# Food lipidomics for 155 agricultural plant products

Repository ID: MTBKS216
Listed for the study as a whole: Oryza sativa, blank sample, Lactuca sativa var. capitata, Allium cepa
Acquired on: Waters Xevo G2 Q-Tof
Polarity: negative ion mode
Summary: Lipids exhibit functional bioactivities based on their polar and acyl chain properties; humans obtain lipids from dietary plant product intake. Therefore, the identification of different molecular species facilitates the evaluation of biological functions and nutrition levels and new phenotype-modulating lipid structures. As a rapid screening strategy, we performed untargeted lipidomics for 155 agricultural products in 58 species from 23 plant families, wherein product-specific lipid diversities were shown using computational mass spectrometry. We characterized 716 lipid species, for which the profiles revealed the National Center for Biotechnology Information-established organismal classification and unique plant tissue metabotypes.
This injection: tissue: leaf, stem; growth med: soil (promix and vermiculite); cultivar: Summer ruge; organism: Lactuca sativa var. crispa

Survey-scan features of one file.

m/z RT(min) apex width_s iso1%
699.487 11.93 2.1e2 1 -
739.460 11.93 1.7e2 2 -
142.882 11.94 1.9e2 4 -
769.434 11.94 1.7e2 3 -
146.967 11.94 2.8e2 4 -
322.713 11.94 2.5e2 2 -
756.446 11.94 2.1e2 4 -
123.055 11.95 3.1e2 1 -
670.440 11.96 3.5e2 2 -
127.053 11.97 2.0e2 2 -
139.004 11.97 1.9e2 2 -
734.459 11.97 1.8e2 2 -
322.720 11.98 4.2e2 1 -
735.474 11.98 2.8e2 2 -
320.713 11.98 2.2e2 2 -
696.467 11.99 5.6e2 3 -
758.460 11.99 2.4e2 3 -
691.432 11.99 2.3e2 2 -
320.718 12.01 2.9e2 3 -
106.040 12.01 4.2e2 1 -
756.453 12.01 3.6e2 4 -
144.880 12.01 3.4e2 5 -
937.540 12.01 3.4e2 2 -
142.883 12.01 3.1e2 1 -
150.066 12.01 1.6e2 2 -
146.964 12.02 3.5e2 2 -
124.051 12.02 2.5e2 2 -
673.472 12.02 2.4e2 2 -
696.472 12.03 5.6e2 5 -
322.713 12.03 2.7e2 2 -
123.057 12.04 2.8e2 3 -
197.812 12.04 1.9e2 4 -
144.885 12.06 2.5e2 2 -
139.007 12.06 1.8e2 2 -
813.389 12.06 1.5e2 3 -
758.457 12.06 2.9e2 1 -
673.473 12.06 1.9e2 2 -
142.881 12.07 2.9e2 2 -
318.721 12.07 2.3e2 2 -
146.966 12.07 2.3e2 4 -
124.048 12.08 2.8e2 1 -
756.443 12.08 2.9e2 2 37
670.464 12.08 2.7e2 2 -
734.461 12.08 2.2e2 1 -
144.882 12.10 3.1e2 2 -
187.942 12.10 1.8e2 5 -
195.813 12.10 1.7e2 2 -
322.713 12.11 3.7e2 5 -
320.715 12.11 2.5e2 2 -
793.435 12.12 2.6e2 1 -
769.437 12.12 2.0e2 1 -
670.460 12.12 2.0e2 2 -
137.034 12.13 2.7e2 1 -
195.809 12.13 1.9e2 1 -
731.414 12.13 1.8e2 1 -
694.454 12.13 5.5e2 2 -
128.012 12.13 1.9e2 1 -
758.461 12.13 1.8e2 2 -
231.931 12.13 1.8e2 3 -
700.503 12.13 1.7e2 2 -
692.434 12.13 1.6e2 2 -
672.469 12.14 7.0e2 11 -
324.717 12.15 3.4e2 2 -
113.000 12.15 1.8e2 1 -
180.839 12.16 6.3e2 2 -
125.036 12.16 2.4e2 2 -
670.446 12.16 2.3e2 2 -
123.056 12.16 3.0e2 1 -
669.454 12.17 6.0e2 1 -
672.464 12.18 6.1e2 3 -
734.466 12.18 2.7e2 1 -
698.485 12.18 1.6e2 1 -
694.457 12.19 4.4e2 2 -
691.434 12.19 3.8e2 3 -
197.807 12.19 2.0e2 2 -
485.276 12.20 2.2e2 3 -
318.717 12.20 1.6e2 2 -
815.403 12.20 1.6e2 3 -
187.946 12.20 3.4e2 2 -
142.881 12.20 2.4e2 3 -
322.713 12.21 2.3e2 3 -
698.480 12.22 1.7e2 2 -
791.419 12.22 2.0e2 3 -
779.429 12.22 1.6e2 4 -
122.036 12.23 2.7e2 2 -
144.882 12.23 3.2e2 3 -
673.484 12.23 3.0e2 3 41
734.461 12.24 2.2e2 3 -
199.803 12.24 1.9e2 2 -
697.470 12.25 5.4e2 4 -
142.882 12.25 3.5e2 2 -
146.972 12.25 2.4e2 3 -
731.447 12.26 1.8e2 1 -
144.880 12.26 4.7e2 1 -
195.808 12.27 2.0e2 2 -
732.437 12.27 1.6e2 2 -
757.449 12.27 1.6e2 3 -
791.420 12.28 2.3e2 2 -
320.715 12.28 2.7e2 2 -
739.448 12.28 2.2e2 2 -
